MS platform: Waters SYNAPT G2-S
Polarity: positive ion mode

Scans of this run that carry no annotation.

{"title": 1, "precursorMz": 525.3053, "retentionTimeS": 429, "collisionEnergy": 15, "peaks": [[75.0488, 1.7], [142.8321, 2.2], [171.9228, 1.4], [223.7457, 5.7], [226.1218, 1.7], [257.1158, 3.0], [293.9938, 3.1], [320.8111, 1.4], [320.8469, 3.5], [382.9841, 1.3], [391.4545, 1.5], [402.2044, 1.2], [403.1919, 2.0], [410.3228, 1.2], [421.2697, 2.9], [458.7565, 1.3], [459.2465, 2.0], [525.3064, 100.0]]}

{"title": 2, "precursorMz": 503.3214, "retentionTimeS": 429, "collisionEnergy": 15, "peaks": [[90.0543, 29.1], [90.9686, 22.8], [184.0198, 83.5], [210.0955, 38.0], [211.8512, 19.0], [215.0385, 94.9], [257.8331, 64.6], [273.8408, 43.0], [308.9401, 36.7], [309.1293, 27.9], [344.6681, 63.3], [348.8118, 100.0], [349.2514, 60.7], [386.0889, 74.7], [418.3667, 49.4], [440.8060, 89.9], [447.8968, 48.1], [454.8661, 25.3]]}

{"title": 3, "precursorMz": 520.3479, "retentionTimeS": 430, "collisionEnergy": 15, "peaks": [[87.0395, 17.7], [89.0529, 26.7], [133.0829, 53.1], [177.1072, 43.8], [221.1379, 19.8], [276.0911, 28.1], [309.1905, 18.4], [309.2027, 18.1], [358.9839, 15.6], [455.2779, 15.6], [459.2934, 41.0], [462.3683, 14.2], [503.3245, 100.0], [503.7859, 38.5], [504.3242, 56.7], [504.4906, 14.6], [505.3208, 21.2], [520.3523, 66.7]]}

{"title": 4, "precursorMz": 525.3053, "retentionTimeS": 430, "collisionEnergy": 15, "peaks": [[54.9305, 1.2], [99.0821, 1.0], [120.0392, 1.1], [138.0464, 1.2], [173.1257, 2.0], [209.1008, 2.7], [237.8123, 2.0], [299.7516, 1.4], [302.8217, 1.3], [398.1735, 1.6], [425.1267, 1.1], [426.5078, 1.2], [468.5599, 0.8], [471.7245, 1.5], [476.8430, 2.1], [485.0899, 0.9], [522.2766, 0.8], [525.3041, 100.0]]}

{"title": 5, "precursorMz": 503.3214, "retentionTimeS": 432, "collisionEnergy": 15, "peaks": [[89.0523, 54.7], [113.0182, 60.9], [208.1000, 39.1], [225.1039, 29.7], [235.0098, 39.1], [236.0732, 37.5], [259.1237, 51.6], [282.1541, 53.1], [314.1462, 50.0], [330.0940, 23.4], [342.1735, 29.7], [352.0596, 78.1], [359.8977, 68.8], [380.2594, 54.7], [418.9725, 51.6], [465.0602, 40.6], [472.8397, 32.8], [503.3247, 100.0]]}

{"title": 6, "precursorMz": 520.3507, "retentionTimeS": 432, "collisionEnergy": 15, "peaks": [[63.9934, 36.4], [83.9125, 43.7], [116.8966, 46.9], [121.9127, 45.0], [183.9721, 41.7], [202.2440, 70.8], [228.1016, 63.6], [246.2369, 43.0], [263.0369, 57.6], [264.9511, 38.4], [296.8681, 51.0], [303.3412, 51.0], [329.1463, 100.0], [364.7756, 51.0], [440.1289, 47.7], [503.3223, 89.4], [504.3334, 46.4], [520.3435, 55.0]]}

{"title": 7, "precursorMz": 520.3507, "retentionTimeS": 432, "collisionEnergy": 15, "peaks": [[89.0501, 25.2], [111.0457, 100.0], [280.9391, 15.1], [304.0515, 16.8], [331.6821, 13.7], [335.1340, 25.6], [356.7928, 20.3], [357.9200, 29.5], [362.1879, 13.0], [371.9959, 18.6], [375.2479, 14.0], [412.1675, 18.9], [456.8284, 13.0], [472.5450, 22.1], [503.3212, 72.9], [504.9225, 23.5], [520.3475, 41.0], [520.3577, 24.9]]}

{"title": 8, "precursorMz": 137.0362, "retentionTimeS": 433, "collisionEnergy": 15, "peaks": [[55.9477, 40.4], [76.0995, 55.3], [86.9049, 48.9], [86.9510, 70.2], [107.1051, 48.9], [129.0322, 46.8], [133.9988, 100.0]]}

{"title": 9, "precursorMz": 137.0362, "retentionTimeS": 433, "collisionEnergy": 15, "peaks": [[76.6757, 29.4], [77.1135, 100.0], [77.5447, 29.4], [98.9553, 31.2], [114.9997, 86.3]]}

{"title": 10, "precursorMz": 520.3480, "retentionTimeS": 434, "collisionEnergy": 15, "peaks": [[73.0566, 23.2], [89.0515, 100.0], [133.0846, 46.4], [136.9526, 30.5], [161.1145, 24.4], [264.9710, 31.8], [282.8475, 66.0], [317.8528, 37.9], [326.8010, 45.2], [387.2620, 44.0], [399.1416, 55.0], [406.9200, 66.0], [421.1197, 50.0], [441.2897, 68.4], [478.8909, 77.0], [491.1706, 64.7], [503.3229, 73.3], [504.3297, 52.5]]}

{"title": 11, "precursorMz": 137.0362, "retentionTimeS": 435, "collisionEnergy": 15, "peaks": [[63.0644, 27.1], [65.9615, 43.2], [85.9399, 30.9], [89.0061, 100.0]]}

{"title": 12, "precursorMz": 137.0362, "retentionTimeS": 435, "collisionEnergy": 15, "peaks": [[66.0389, 100.0], [94.9606, 59.3], [132.9590, 38.9]]}

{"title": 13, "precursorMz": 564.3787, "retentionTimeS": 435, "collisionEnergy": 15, "peaks": [[89.0533, 64.5], [108.1008, 16.7], [124.9880, 15.1], [133.0809, 19.1], [177.1056, 18.7], [215.2702, 13.8], [248.2768, 28.7], [324.8506, 30.9], [370.4081, 15.6], [372.1699, 21.8], [377.9761, 17.6], [401.1598, 15.3], [467.8030, 16.2], [512.0200, 25.3], [533.5079, 22.4], [547.3548, 100.0], [548.9541, 22.7], [564.3767, 25.6]]}

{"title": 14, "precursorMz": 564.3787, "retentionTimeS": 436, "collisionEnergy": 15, "peaks": [[87.0355, 42.2], [89.0540, 75.4], [133.0796, 26.0], [221.1409, 36.4], [269.2198, 23.3], [321.8340, 38.6], [340.6708, 51.2], [344.8812, 27.4], [353.2193, 26.9], [380.3296, 30.5], [415.0400, 21.1], [480.7024, 20.7], [547.3448, 79.6], [547.3583, 100.0], [548.1386, 30.1], [548.3637, 31.4], [558.4860, 38.6], [564.3743, 94.7]]}

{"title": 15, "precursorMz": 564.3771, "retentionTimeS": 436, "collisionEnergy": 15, "peaks": [[89.0531, 100.0], [133.0818, 35.2], [146.8140, 26.8], [166.1947, 31.5], [293.2452, 26.1], [324.3625, 24.8], [325.2632, 29.1], [360.7585, 31.5], [434.3427, 28.1], [446.3242, 24.1], [449.3958, 25.4], [459.2903, 28.1], [511.8535, 38.2], [520.7280, 26.5], [547.3395, 63.2], [547.3577, 60.4], [554.7421, 34.2], [564.3779, 94.5]]}

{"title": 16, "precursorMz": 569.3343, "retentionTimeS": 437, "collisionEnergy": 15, "peaks": [[229.0500, 1.3], [257.1335, 1.9], [259.7364, 1.4], [271.3190, 2.7], [300.9855, 1.8], [429.4646, 1.5], [441.4365, 3.0], [441.6855, 2.0], [458.8887, 4.5], [473.5408, 2.8], [475.7565, 2.7], [482.1065, 2.1], [501.9762, 2.0], [515.7823, 1.6], [530.8006, 2.1], [555.4412, 2.1], [562.5710, 4.4], [569.3351, 100.0]]}

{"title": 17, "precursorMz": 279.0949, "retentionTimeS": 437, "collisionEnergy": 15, "peaks": [[95.0014, 16.4], [114.9465, 8.5], [129.0633, 6.8], [155.9201, 11.7], [158.9233, 6.8], [170.0217, 7.0], [173.0468, 27.9], [177.1351, 10.4], [196.8302, 7.0], [201.0438, 100.0], [202.0499, 16.6], [207.1587, 7.7], [219.1359, 7.0], [219.9169, 10.8], [235.0435, 12.7], [235.0494, 7.7], [236.0461, 12.2], [279.0963, 85.4]]}

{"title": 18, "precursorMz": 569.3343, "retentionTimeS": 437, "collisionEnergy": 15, "peaks": [[105.0102, 2.7], [110.0636, 2.5], [115.8487, 2.5], [125.0671, 2.8], [166.8120, 4.7], [309.1277, 2.0], [356.0077, 1.8], [359.3109, 1.2], [369.0881, 1.8], [384.9039, 1.4], [393.2560, 1.7], [460.4196, 7.8], [497.8188, 1.2], [502.0597, 1.7], [534.8669, 1.5], [538.9838, 6.5], [540.4070, 3.1], [569.3327, 100.0]]}

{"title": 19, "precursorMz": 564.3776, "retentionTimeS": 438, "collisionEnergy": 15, "peaks": [[82.0669, 55.7], [115.8686, 37.4], [133.0827, 47.8], [168.9180, 74.8], [177.1085, 72.2], [193.1375, 32.5], [204.0828, 36.3], [296.2999, 34.8], [316.3243, 44.5], [330.8144, 34.0], [331.1089, 33.3], [397.0682, 32.1], [472.4508, 48.2], [531.1143, 32.5], [547.3359, 56.2], [547.3555, 100.0], [548.3556, 40.0], [564.3802, 80.7]]}

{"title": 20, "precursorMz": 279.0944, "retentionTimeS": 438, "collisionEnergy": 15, "peaks": [[109.0574, 6.1], [121.8999, 7.9], [124.9327, 7.5], [128.0563, 10.6], [153.0665, 8.6], [157.0011, 5.6], [157.0185, 8.1], [171.0776, 7.8], [173.0475, 21.7], [178.0735, 7.0], [183.0331, 11.2], [183.1484, 16.9], [201.0435, 100.0], [201.2335, 5.6], [215.1619, 9.5], [235.0431, 10.9], [235.0535, 7.5], [279.0963, 89.5]]}

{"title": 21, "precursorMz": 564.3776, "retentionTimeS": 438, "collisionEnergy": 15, "peaks": [[87.0373, 14.7], [89.0521, 26.1], [106.8560, 21.6], [133.0804, 85.9], [177.1027, 17.8], [197.9449, 26.5], [266.7568, 20.0], [267.9374, 20.8], [312.9468, 22.4], [394.1644, 19.2], [397.2490, 15.9], [459.2714, 11.4], [482.9764, 22.4], [503.3188, 16.3], [540.2129, 22.8], [547.3491, 100.0], [555.7285, 44.8], [564.3765, 76.3]]}

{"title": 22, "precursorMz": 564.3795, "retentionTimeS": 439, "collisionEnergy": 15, "peaks": [[133.0798, 33.1], [223.1813, 40.5], [223.9953, 38.5], [276.7940, 43.4], [316.7014, 43.4], [326.1086, 29.1], [328.2502, 28.2], [403.0770, 32.3], [404.0688, 32.3], [405.7735, 42.6], [415.1750, 32.7], [430.4209, 50.0], [473.8562, 29.1], [474.8022, 34.4], [488.0401, 36.8], [547.3527, 100.0], [548.3566, 28.7], [564.3746, 27.4]]}

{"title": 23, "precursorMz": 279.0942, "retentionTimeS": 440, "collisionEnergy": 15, "peaks": [[84.9550, 5.2], [107.0803, 10.7], [114.9461, 19.5], [115.0489, 5.1], [122.9932, 7.5], [153.0665, 9.5], [167.1021, 5.3], [170.0264, 12.4], [173.0468, 11.7], [201.0446, 100.0], [202.0468, 11.4], [211.8923, 6.1], [216.0190, 7.4], [235.0474, 30.7], [239.0590, 5.6], [262.1296, 10.4], [269.3312, 5.2], [279.0959, 99.7]]}

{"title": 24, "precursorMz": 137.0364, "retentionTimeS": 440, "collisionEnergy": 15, "peaks": [[53.9720, 37.5], [55.9291, 39.6], [71.0101, 31.2], [87.9791, 54.2], [88.0125, 43.8], [93.1119, 93.8], [93.9993, 31.2], [95.8798, 54.2], [96.9538, 45.8], [97.9588, 41.7], [101.9930, 97.9], [106.0985, 56.2], [108.9747, 54.2], [117.9055, 31.2], [134.0834, 100.0], [137.0349, 43.8]]}

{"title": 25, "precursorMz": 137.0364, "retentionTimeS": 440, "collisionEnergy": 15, "peaks": [[87.9903, 53.6], [96.9522, 46.4], [115.0395, 23.7], [121.9887, 46.4], [124.0154, 100.0]]}

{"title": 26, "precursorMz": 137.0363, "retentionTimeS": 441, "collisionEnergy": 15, "peaks": [[60.0424, 17.4], [62.9018, 13.4], [72.0034, 7.9], [96.9554, 8.0], [98.9557, 14.2], [98.9593, 28.6], [103.0565, 7.5], [103.0786, 18.3], [106.8764, 11.9], [109.0615, 30.8], [111.0149, 18.4], [113.0369, 13.4], [121.0207, 10.9], [125.0546, 100.0], [129.0542, 9.0], [134.0824, 16.4]]}

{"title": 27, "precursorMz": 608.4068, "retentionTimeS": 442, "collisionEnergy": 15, "peaks": [[89.0524, 30.6], [133.0786, 100.0], [166.0561, 46.7], [226.0176, 32.0], [238.9935, 31.7], [298.2345, 30.3], [317.9951, 34.1], [318.6769, 32.0], [367.9272, 39.0], [461.7247, 40.7], [499.0168, 30.3], [504.6716, 49.1], [506.3515, 34.1], [527.7034, 39.7], [535.8224, 36.6], [576.6168, 37.3], [591.3760, 88.3], [608.4100, 50.9]]}

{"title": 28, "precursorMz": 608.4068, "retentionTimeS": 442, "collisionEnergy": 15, "peaks": [[89.0534, 39.1], [133.0776, 35.6], [133.0818, 38.0], [175.0891, 20.9], [177.1064, 26.2], [177.1114, 48.4], [313.8789, 23.2], [315.7105, 21.5], [397.2524, 20.2], [460.8983, 26.2], [510.4211, 27.8], [573.5452, 22.5], [588.3593, 27.1], [591.3712, 20.5], [591.3819, 78.8], [592.3798, 27.1], [608.3991, 100.0], [608.4109, 91.5]]}

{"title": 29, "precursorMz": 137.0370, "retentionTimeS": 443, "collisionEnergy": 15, "peaks": [[97.3357, 35.5], [98.9560, 58.1], [124.0125, 100.0]]}

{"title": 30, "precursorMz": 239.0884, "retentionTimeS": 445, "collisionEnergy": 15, "peaks": [[61.0162, 51.5], [66.9986, 34.3], [110.1429, 29.9], [126.9268, 79.8], [126.9568, 41.8], [179.2331, 50.7], [179.9571, 58.2], [192.2116, 27.6], [196.0801, 29.9], [210.7846, 69.4], [213.0231, 47.0], [213.1020, 63.4], [223.8368, 63.4], [228.1321, 27.6], [229.0367, 56.0], [229.9218, 33.6], [230.1046, 61.2], [235.9285, 100.0]]}
